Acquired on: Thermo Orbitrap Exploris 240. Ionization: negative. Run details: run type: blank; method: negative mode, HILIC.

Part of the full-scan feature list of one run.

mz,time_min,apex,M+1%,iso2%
300.930,8.74,3.8e3,-,-
404.970,8.74,3.6e3,-,-
225.150,8.74,3.4e3,-,-
235.974,8.77,9.5e4,-,-
174.992,8.77,6.7e4,-,-
328.879,8.77,3.9e4,-,-
236.971,8.77,2.6e4,-,-
291.895,8.77,2.0e4,-,-
246.930,8.77,1.8e4,-,-
256.995,8.77,1.7e4,-,-
238.913,8.77,1.5e4,-,-
231.978,8.77,1.4e4,-,-
312.902,8.77,1.2e4,-,-
180.958,8.77,1.0e4,-,-
344.853,8.77,9.6e3,-,-
222.968,8.77,9.0e3,-,-
410.825,8.77,8.4e3,-,-
283.906,8.77,8.0e3,-,-
476.854,8.77,8.0e3,-,-
336.888,8.77,7.3e3,-,-
248.960,8.77,7.1e3,-,-
364.886,8.77,6.6e3,-,-
306.990,8.77,6.3e3,-,-
338.998,8.77,6.2e3,-,-
140.966,8.77,5.9e3,-,-
306.897,8.77,5.8e3,-,-
352.893,8.77,5.2e3,-,-
266.905,8.77,5.1e3,-,-
215.129,8.77,4.6e3,-,-
296.931,8.77,4.6e3,-,-
264.934,8.77,3.9e3,-,-
332.896,8.77,3.8e3,-,-
176.934,8.77,3.6e3,-,-
160.015,8.77,3.5e3,-,-
132.982,8.80,1.8e4,-,-
128.035,8.80,1.4e4,-,-
132.030,8.80,9.4e3,-,-
241.018,8.80,9.2e3,-,-
522.806,8.80,8.8e3,-,-
367.882,8.80,8.2e3,-,-
250.920,8.80,7.8e3,-,-
188.935,8.80,7.1e3,-,-
299.882,8.80,5.9e3,-,-
296.908,8.80,4.8e3,-,-
323.021,8.80,4.8e3,-,-
363.859,8.80,4.7e3,-,-
117.004,8.80,4.6e3,-,-
345.015,8.80,4.3e3,-,-
189.076,8.80,4.1e3,-,-
344.958,8.80,3.9e3,-,-
334.922,8.80,3.6e3,-,-
372.868,8.80,3.4e3,-,-
286.916,8.83,5.2e4,-,-
90.971,8.83,3.8e4,-,-
440.886,8.83,2.5e4,-,-
71.014,8.83,2.0e4,-,-
484.850,8.83,1.8e4,-,-
159.015,8.83,1.4e4,-,-
355.872,8.83,1.3e4,-,-
408.855,8.83,8.9e3,-,-
498.845,8.83,8.3e3,-,-
230.924,8.83,7.5e3,-,-
229.935,8.83,7.2e3,-,-
192.965,8.83,6.5e3,-,-
452.892,8.83,6.3e3,-,-
244.931,8.83,5.1e3,-,-
375.868,8.83,4.9e3,-,-
410.987,8.83,4.6e3,-,-
141.012,8.83,4.3e3,-,-
386.863,8.83,4.2e3,-,-
322.896,8.83,3.5e3,-,-
220.944,8.86,5.7e4,-,-
356.904,8.86,5.5e4,-,-
189.942,8.86,1.4e4,-,-
456.860,8.86,1.1e4,-,-
500.825,8.86,9.9e3,-,-
312.914,8.86,7.0e3,-,-
474.884,8.86,6.8e3,-,-
238.889,8.86,5.3e3,-,-
311.891,8.86,5.2e3,-,-
450.922,8.86,4.9e3,-,-
275.966,8.86,4.7e3,-,-
215.906,8.86,4.7e3,-,-
199.007,8.86,4.5e3,-,-
388.887,8.86,4.5e3,-,-
134.961,8.86,4.0e3,-,-
413.821,8.86,3.8e3,-,-
516.788,8.86,3.8e3,-,-
303.902,8.86,3.7e3,-,-
384.950,8.86,3.5e3,-,-
286.974,8.89,6.4e4,-,-
376.906,8.89,4.3e4,-,-
352.945,8.89,3.7e4,-,-
372.878,8.89,2.2e4,-,-
392.938,8.89,1.7e4,-,-
392.881,8.89,1.6e4,-,-
196.983,8.89,1.4e4,-,-
482.871,8.89,1.4e4,-,-
368.919,8.89,1.3e4,-,-
139.038,8.89,1.2e4,-,-
201.113,8.89,7.4e3,-,-
302.890,8.89,6.5e3,-,-
188.914,8.89,6.5e3,-,-
193.963,8.89,6.3e3,-,-
474.941,8.89,6.3e3,-,-
158.970,8.89,5.6e3,-,-
522.864,8.89,5.2e3,-,-
450.980,8.89,3.8e3,-,-
346.982,8.89,3.6e3,-,-
514.876,8.89,3.4e3,-,-
310.935,8.91,7.5e4,-,-
288.896,8.91,4.4e4,-,-
246.904,8.91,5.7e3,-,-
310.878,8.94,6.9e4,-,-
416.899,8.94,2.1e4,-,-
347.885,8.94,1.6e4,-,-
458.910,8.94,1.3e4,-,-
326.852,8.94,8.5e3,-,-
432.816,8.94,7.1e3,-,-
248.986,8.94,7.0e3,-,-
408.912,8.94,6.8e3,-,-
366.844,8.94,6.3e3,-,-
145.979,8.94,4.6e3,-,-
540.913,8.94,4.4e3,-,-
247.984,8.94,4.2e3,-,-
288.914,8.94,4.1e3,-,-
111.031,8.94,3.9e3,-,-
222.942,8.94,3.8e3,-,-
546.824,8.94,3.8e3,-,-
358.946,8.94,3.8e3,-,-
270.968,8.94,3.3e3,-,-
194.940,8.97,1.7e4,-,-
276.943,8.97,1.1e4,-,-
432.873,8.97,1.0e4,-,-
260.880,8.97,7.2e3,-,-
278.922,8.97,6.2e3,-,-
498.902,8.97,5.8e3,-,-
294.930,8.97,4.7e3,-,-
382.907,8.97,3.9e3,-,-
244.906,9.00,8.9e4,-,-
165.019,9.00,6.0e4,-,-
129.019,9.00,3.9e4,-,-
187.097,9.00,1.5e4,-,-
187.061,9.00,1.3e4,-,-
116.035,9.00,9.2e3,-,-
336.899,9.00,7.0e3,-,-
398.873,9.00,6.2e3,-,-
357.878,9.00,6.1e3,-,-
316.879,9.00,5.3e3,-,-
334.880,9.00,4.9e3,-,-
336.964,9.00,4.8e3,-,-
422.843,9.00,4.6e3,-,-
335.899,9.00,3.6e3,-,-
85.029,9.03,2.1e4,-,-
234.932,9.03,1.0e4,-,-
396.867,9.03,5.4e3,-,-
354.877,9.03,3.7e3,-,-
254.961,9.06,1.5e4,-,-
220.936,9.06,9.7e3,-,-
323.889,9.06,5.6e3,-,-
384.886,9.06,5.2e3,-,-
308.894,9.06,4.3e3,-,-
80.917,9.06,4.1e3,-,-
324.921,9.06,3.6e3,-,-
346.888,9.09,5.1e3,-,-
258.975,9.09,4.0e3,-,-
384.859,9.09,3.9e3,-,-
244.961,9.09,3.8e3,-,-
278.929,9.09,3.8e3,-,-
276.932,9.12,3.1e4,-,-
340.924,9.12,2.3e4,-,-
320.896,9.12,2.1e4,-,-
380.916,9.12,7.0e3,-,-
526.819,9.12,6.3e3,-,-
277.931,9.12,5.3e3,-,-
242.961,9.12,4.8e3,-,-
322.950,9.12,4.2e3,-,-
300.979,9.12,4.0e3,-,-
131.035,9.12,3.9e3,-,-
384.924,9.12,3.8e3,-,-
279.961,9.12,3.5e3,-,-
344.932,9.12,3.3e3,-,-
298.913,9.15,1.7e4,-,-
278.997,9.15,5.7e3,-,-
251.059,9.15,5.2e3,-,-
304.994,9.15,5.2e3,-,-
114.936,9.15,4.6e3,-,-
297.917,9.15,4.5e3,-,-
358.880,9.15,4.5e3,-,-
215.056,9.15,4.0e3,-,-
198.991,9.15,4.0e3,-,-
366.875,9.15,3.6e3,-,-
227.082,9.15,3.4e3,-,-
196.994,9.18,7.0e4,-,-
232.979,9.18,1.6e4,-,-
324.941,9.18,5.8e3,-,-
133.051,9.18,3.9e3,-,-
302.928,9.18,3.4e3,-,-
221.030,9.21,1.0e4,-,-
362.906,9.21,8.5e3,-,-
422.927,9.21,7.1e3,-,-
319.899,9.21,5.2e3,-,-
337.205,9.21,4.6e3,-,-
460.848,9.21,4.3e3,-,-
258.150,9.21,3.9e3,-,-
246.963,9.21,3.8e3,-,-
201.020,9.24,1.1e4,-,-
339.927,9.24,5.6e3,-,-
504.837,9.24,5.2e3,-,-
120.017,9.24,4.3e3,-,-
210.088,9.24,3.7e3,-,-
257.015,9.24,3.6e3,-,-
381.231,9.24,3.4e3,-,-
159.009,9.27,1.4e4,-,-
218.976,9.27,5.7e3,-,-
222.927,9.27,5.2e3,-,-
224.981,9.27,4.8e3,-,-
260.929,9.27,4.7e3,-,-
241.001,9.27,4.6e3,-,-
262.983,9.27,4.6e3,-,-
361.887,9.27,4.2e3,-,-
341.923,9.27,3.8e3,-,-
208.934,9.27,3.6e3,-,-
145.027,9.27,3.5e3,-,-
412.873,9.30,1.3e4,-,-
202.999,9.30,6.5e3,-,-
223.002,9.30,6.0e3,-,-
344.865,9.30,5.1e3,-,-
304.897,9.30,4.8e3,-,-
200.945,9.30,4.6e3,-,-
325.184,9.30,3.9e3,-,-
281.249,9.33,1.5e4,-,-
328.891,9.33,9.3e3,-,-
223.072,9.33,4.7e3,-,-
421.852,9.33,4.5e3,-,-
279.233,9.33,4.2e3,-,-
179.989,9.33,4.0e3,-,-
425.863,9.33,3.9e3,-,-
118.016,9.33,3.8e3,-,-
321.895,9.33,3.6e3,-,-
312.875,9.33,3.4e3,-,-
179.038,9.36,5.6e4,-,-
134.973,9.36,1.2e4,-,-
306.909,9.36,1.1e4,-,-
197.994,9.36,4.9e3,-,-
195.906,9.39,6.3e3,-,-
134.895,9.39,5.5e3,-,-
532.823,9.39,4.5e3,-,-
442.834,9.39,4.2e3,-,-
239.067,9.39,3.8e3,-,-
194.906,9.42,4.6e4,-,-
466.853,9.42,5.6e3,-,-
307.899,9.42,5.6e3,-,-
117.929,9.42,4.3e3,-,-
86.025,9.42,4.0e3,-,-
227.717,9.45,6.3e3,-,-
311.897,9.45,4.8e3,-,-
116.929,9.48,6.3e4,-,-
74.962,9.48,7.4e3,-,-
94.983,9.48,5.7e3,-,-
244.875,9.48,3.8e3,-,-
267.090,9.48,3.8e3,-,-
143.915,9.51,1.0e4,-,-
282.911,9.51,5.0e3,-,-
368.869,9.54,6.4e3,-,-
125.900,9.54,5.5e3,-,-
197.097,9.54,4.5e3,-,-
335.899,9.54,4.3e3,-,-
236.953,9.57,8.8e3,-,-
231.069,9.57,3.5e3,-,-
370.898,9.60,7.0e3,-,-
194.988,9.60,4.6e3,-,-
273.917,9.63,5.5e3,-,-
178.903,9.63,4.8e3,-,-
355.901,9.63,3.6e3,-,-
363.859,9.63,3.4e3,-,-
83.025,9.69,2.8e4,-,-
269.212,9.69,5.1e3,-,-
117.004,9.69,4.5e3,-,-
348.882,9.69,4.5e3,-,-
167.997,9.69,3.6e3,-,-
302.928,9.69,3.4e3,-,-
163.026,9.72,3.6e3,-,-
304.994,9.72,3.6e3,-,-
201.113,9.75,4.7e3,-,-
441.252,9.75,4.4e3,-,-
364.901,9.75,4.0e3,-,-
401.871,9.75,3.9e3,-,-
213.077,9.75,3.4e3,-,-
125.900,9.77,7.2e3,-,-
146.908,9.77,3.9e3,-,-
312.823,9.77,3.5e3,-,-
294.179,9.77,3.5e3,-,-
147.019,9.77,3.3e3,-,-
246.898,9.80,2.7e4,-,-
346.901,9.80,5.2e3,-,-
150.002,9.80,5.0e3,-,-
346.259,9.80,4.9e3,-,-
302.864,9.80,4.7e3,-,-
227.082,9.80,4.1e3,-,-
111.025,9.80,3.6e3,-,-
222.942,9.80,3.4e3,-,-
352.862,9.83,8.7e3,-,-
248.895,9.86,8.6e3,-,-
182.923,9.89,9.7e3,-,-
177.092,9.89,5.2e3,-,-
612.797,9.89,4.0e3,-,-
73.971,9.89,3.8e3,-,-
286.891,9.92,1.2e4,-,-
546.825,9.92,4.1e3,-,-
116.035,9.92,4.0e3,-,-
288.914,9.92,3.9e3,-,-
350.886,9.95,5.2e3,-,-
328.901,9.95,5.1e3,-,-
180.066,9.95,4.7e3,-,-
190.016,9.95,4.1e3,-,-
312.875,9.95,3.7e3,-,-
392.855,9.95,3.5e3,-,-
180.926,9.97,3.2e4,-,-
118.952,9.97,1.8e4,-,-
262.929,9.97,7.9e3,-,-
304.869,9.97,6.4e3,-,-
120.949,9.97,6.2e3,-,-
315.882,9.97,4.8e3,-,-
355.901,9.97,3.9e3,-,-
191.107,9.97,3.4e3,-,-
143.991,10.00,8.6e3,-,-
262.872,10.00,8.3e3,-,-
384.894,10.00,4.2e3,-,-
210.088,10.00,3.8e3,-,-
120.038,10.03,1.2e4,-,-
434.948,10.03,1.0e4,-,-
350.895,10.03,7.6e3,-,-
125.900,10.03,6.9e3,-,-
196.900,10.03,6.0e3,-,-
158.944,10.03,5.4e3,-,-
258.150,10.03,3.8e3,-,-
182.009,10.03,3.6e3,-,-
344.876,10.06,1.1e4,-,-
284.927,10.06,8.5e3,-,-
224.916,10.06,5.8e3,-,-
112.987,10.06,5.5e3,-,-
413.821,10.06,3.4e3,-,-
96.970,10.09,3.8e4,-,-
222.937,10.09,1.1e4,-,-
516.846,10.09,4.6e3,-,-
282.898,10.09,4.3e3,-,-
418.325,10.09,4.2e3,-,-
478.833,10.09,3.8e3,-,-
156.005,10.09,3.8e3,-,-
405.845,10.09,3.4e3,-,-
248.973,10.11,3.8e4,-,-
410.882,10.11,8.9e3,-,-
160.015,10.11,5.1e3,-,-
197.938,10.11,4.6e3,-,-
109.015,10.11,4.1e3,-,-
224.934,10.11,4.0e3,-,-
113.989,10.11,4.0e3,-,-
113.024,10.11,3.9e3,-,-
394.851,10.14,3.2e4,-,-
206.950,10.14,2.2e4,-,-
250.920,10.14,6.8e3,-,-
247.984,10.14,5.3e3,-,-
450.922,10.14,4.4e3,-,-
239.067,10.14,4.4e3,-,-
240.881,10.14,4.3e3,-,-
168.030,10.14,4.3e3,-,-
436.927,10.14,4.1e3,-,-
280.874,10.14,4.1e3,-,-
494.808,10.14,4.0e3,-,-
173.118,10.14,3.9e3,-,-
388.887,10.14,3.8e3,-,-
141.013,10.17,3.1e4,-,-
304.918,10.17,2.7e4,-,-
262.907,10.17,2.1e4,-,-
291.895,10.17,1.7e4,-,-
281.878,10.17,8.9e3,-,-
227.716,10.17,7.8e3,-,-
386.863,10.17,7.4e3,-,-
89.023,10.17,4.0e3,-,-
213.150,10.17,3.7e3,-,-
157.994,10.17,3.5e3,-,-
116.973,10.20,7.7e4,-,-
118.970,10.20,1.8e4,-,-
312.902,10.20,1.4e4,-,-
476.854,10.20,1.1e4,-,-
283.906,10.20,7.0e3,-,-
306.859,10.20,6.6e3,-,-
240.887,10.20,6.1e3,-,-
311.891,10.20,6.0e3,-,-
149.944,10.20,5.5e3,-,-
540.808,10.20,5.1e3,-,-
137.024,10.20,4.5e3,-,-
131.035,10.20,4.4e3,-,-
370.943,10.20,4.2e3,-,-
130.051,10.20,4.0e3,-,-
281.151,10.20,3.9e3,-,-
223.020,10.23,5.5e4,-,-
176.984,10.23,4.8e4,-,-
264.925,10.23,3.8e4,-,-
